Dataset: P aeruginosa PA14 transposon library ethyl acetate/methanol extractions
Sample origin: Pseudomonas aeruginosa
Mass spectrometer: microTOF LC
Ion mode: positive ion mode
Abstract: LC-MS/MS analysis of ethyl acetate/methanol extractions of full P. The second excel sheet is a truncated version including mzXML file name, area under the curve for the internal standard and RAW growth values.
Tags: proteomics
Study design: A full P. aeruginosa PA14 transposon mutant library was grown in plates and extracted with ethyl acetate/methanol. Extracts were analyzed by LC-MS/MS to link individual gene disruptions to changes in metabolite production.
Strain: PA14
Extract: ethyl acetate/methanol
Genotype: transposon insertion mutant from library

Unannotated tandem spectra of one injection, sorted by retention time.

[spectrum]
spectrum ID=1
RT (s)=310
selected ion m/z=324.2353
159.0667 | 18
160.0775 | 17
172.0763 | 52
173.0826 | 8
184.0757 | 32
185.0798 | 15
186.0940 | 9
198.0941 | 39
199.0956 | 7
324.2335 | 100

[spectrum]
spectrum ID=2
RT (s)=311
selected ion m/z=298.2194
117.0642 | 5
133.0805 | 4
159.0661 | 23
160.0685 | 7
172.0757 | 8
184.0769 | 28
185.0841 | 17
186.0938 | 10
243.9019 | 4
298.2152 | 100

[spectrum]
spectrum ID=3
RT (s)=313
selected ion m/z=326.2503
146.0285 | 21
159.0682 | 28
160.0786 | 19
172.0707 | 21
184.0758 | 15
184.2055 | 8
198.0910 | 45
258.1400 | 9
324.2317 | 41
326.2474 | 100

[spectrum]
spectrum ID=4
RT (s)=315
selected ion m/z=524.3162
169.0477 | 13
177.0052 | 13
211.1299 | 99
221.1088 | 13
227.0960 | 20
245.0328 | 19
263.1147 | 18
357.1887 | 71
381.2618 | 100
409.1734 | 18

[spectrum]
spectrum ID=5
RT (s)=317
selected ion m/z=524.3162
153.1258 | 22
158.9951 | 24
171.1359 | 26
211.1320 | 89
245.1031 | 17
305.1302 | 18
357.1861 | 100
381.2601 | 78
409.1850 | 16
415.2307 | 16

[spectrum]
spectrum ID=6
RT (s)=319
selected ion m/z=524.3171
153.1268 | 27
171.1443 | 17
172.1422 | 21
187.0547 | 17
211.1301 | 55
305.1224 | 13
357.1888 | 66
381.2605 | 100
409.1708 | 23
411.1921 | 12

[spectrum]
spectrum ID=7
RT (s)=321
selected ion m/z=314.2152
146.0608 | 18
158.0584 | 14
174.0571 | 18
175.0631 | 100
186.0875 | 31
188.0754 | 45
189.0773 | 20
245.1074 | 47
263.1123 | 35
312.1908 | 33

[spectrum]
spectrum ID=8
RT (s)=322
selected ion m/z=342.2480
159.0751 | 15
162.0673 | 10
172.0730 | 11
175.0648 | 10
176.0698 | 12
184.0753 | 17
240.1332 | 10
268.1584 | 9
324.2292 | 10
342.2437 | 100

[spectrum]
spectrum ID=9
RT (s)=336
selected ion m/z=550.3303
153.1304 | 22
161.1358 | 17
162.1325 | 12
181.0453 | 13
211.1295 | 47
305.1360 | 15
349.1562 | 13
357.1827 | 100
407.2792 | 61
409.1744 | 16

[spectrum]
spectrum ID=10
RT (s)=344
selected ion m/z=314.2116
97.0952 | 9
146.0566 | 7
147.0629 | 10
175.0627 | 39
184.0744 | 13
186.0589 | 20
188.0733 | 14
212.0659 | 9
312.1891 | 14
314.2115 | 100

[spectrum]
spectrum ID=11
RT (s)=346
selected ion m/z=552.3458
153.1303 | 30
187.0570 | 45
211.1313 | 100
268.1710 | 27
273.1310 | 27
340.3199 | 39
357.1916 | 98
385.2156 | 35
407.2774 | 30
409.2911 | 88

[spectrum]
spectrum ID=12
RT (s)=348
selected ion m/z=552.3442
153.1264 | 17
181.1598 | 19
187.0557 | 22
211.1309 | 71
239.1652 | 17
245.1075 | 22
357.1870 | 72
358.1924 | 19
385.2197 | 61
409.2886 | 100

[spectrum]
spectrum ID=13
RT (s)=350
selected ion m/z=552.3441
71.0510 | 13
153.1303 | 29
211.1320 | 56
283.2625 | 12
305.1274 | 12
328.1228 | 14
357.1914 | 87
385.2317 | 15
407.2713 | 19
409.2922 | 100

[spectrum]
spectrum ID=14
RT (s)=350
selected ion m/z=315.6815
146.0581 | 57
149.0640 | 45
172.0850 | 26
175.0618 | 100
176.0688 | 64
186.0572 | 95
188.0676 | 55
216.0949 | 26
246.1183 | 25
296.3191 | 34

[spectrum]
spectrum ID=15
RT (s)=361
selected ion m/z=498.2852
155.0768 | 8
174.0555 | 27
175.0615 | 12
181.1204 | 13
191.0549 | 53
192.0602 | 16
205.0883 | 7
247.0891 | 7
276.1584 | 100
277.1536 | 55

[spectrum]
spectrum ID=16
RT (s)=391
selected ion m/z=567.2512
95.0897 | 4
294.0625 | 100
295.0598 | 14
567.2505 | 31

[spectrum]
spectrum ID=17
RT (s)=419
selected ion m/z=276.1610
144.0943 | 12
147.0705 | 18
169.9675 | 9
175.0640 | 100
186.0535 | 9
200.0622 | 12
202.0755 | 20
243.1569 | 9
258.1566 | 8
274.1775 | 71

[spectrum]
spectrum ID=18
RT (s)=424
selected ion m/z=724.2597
279.1142 | 8
359.0440 | 7
399.0739 | 9
417.1006 | 5
667.1973 | 12
669.1919 | 7
683.2321 | 100
684.2380 | 34
685.2284 | 63
686.2370 | 9

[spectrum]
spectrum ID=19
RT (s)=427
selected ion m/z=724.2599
403.1153 | 4
433.1252 | 4
627.1691 | 5
667.2051 | 11
669.1991 | 5
683.2377 | 100
684.2363 | 30
685.2346 | 43
686.2355 | 9

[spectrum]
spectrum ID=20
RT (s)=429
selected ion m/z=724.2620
359.0431 | 8
415.1114 | 8
417.1085 | 5
667.2020 | 14
668.2093 | 5
669.1959 | 7
683.2360 | 100
684.2374 | 28
685.2319 | 51
686.2402 | 11

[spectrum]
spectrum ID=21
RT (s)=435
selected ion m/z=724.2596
333.0388 | 15
385.2377 | 24
399.0757 | 13
627.1820 | 16
667.1949 | 19
683.2275 | 100
684.2313 | 46
685.2264 | 36
685.4496 | 15
686.2232 | 18

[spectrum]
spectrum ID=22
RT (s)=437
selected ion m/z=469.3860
116.0535 | 7
120.0423 | 5
123.1135 | 3
172.1199 | 10
213.1164 | 3
218.0768 | 4
286.0482 | 7
408.3280 | 3
467.3521 | 4
469.3888 | 100

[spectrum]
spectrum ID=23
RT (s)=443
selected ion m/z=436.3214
71.0884 | 5
199.1434 | 7
325.1957 | 5
352.2185 | 7
378.2219 | 6
380.2461 | 11
404.2792 | 6
421.2953 | 6
434.2410 | 5
436.3225 | 100

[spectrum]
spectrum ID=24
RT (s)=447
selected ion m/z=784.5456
122.0969 | 100
123.0950 | 12
124.0912 | 11
551.3210 | 6

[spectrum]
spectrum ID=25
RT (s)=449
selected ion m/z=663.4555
327.0752 | 13
383.1373 | 39
439.2024 | 50
440.2008 | 11
495.2638 | 100
496.2706 | 34
497.2579 | 7
551.3273 | 77
552.3282 | 12
607.3885 | 31

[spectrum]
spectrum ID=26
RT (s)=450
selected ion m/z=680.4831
383.1376 | 19
439.1991 | 32
495.2579 | 100
496.2643 | 31
551.3237 | 80
607.3833 | 47
608.3954 | 19
663.4521 | 19
664.4480 | 21
677.3999 | 21

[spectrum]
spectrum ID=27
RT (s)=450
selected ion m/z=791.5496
124.0835 | 7
129.1016 | 100
130.1011 | 13
130.1583 | 78
131.1720 | 5
358.2969 | 5
364.1725 | 6
460.3087 | 6
496.2655 | 5
608.4005 | 6

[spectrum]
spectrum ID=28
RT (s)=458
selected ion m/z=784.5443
122.0988 | 100
123.0944 | 25
124.0872 | 15
295.0981 | 5
495.2750 | 7
552.3094 | 5
632.3909 | 5
663.4373 | 5
664.4612 | 7
686.4937 | 5

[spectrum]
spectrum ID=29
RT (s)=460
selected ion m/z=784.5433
121.9005 | 6
122.0988 | 100
123.0982 | 25
124.0848 | 15
195.0020 | 5
440.2155 | 5
495.2652 | 7
551.3248 | 5
552.3521 | 6
617.5756 | 5

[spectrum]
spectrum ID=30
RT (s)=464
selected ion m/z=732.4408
258.1441 | 10
288.1966 | 7
470.2051 | 8
508.2582 | 9
526.2776 | 56
527.2725 | 15
676.3685 | 14
687.4418 | 9
688.4484 | 8
732.4384 | 100
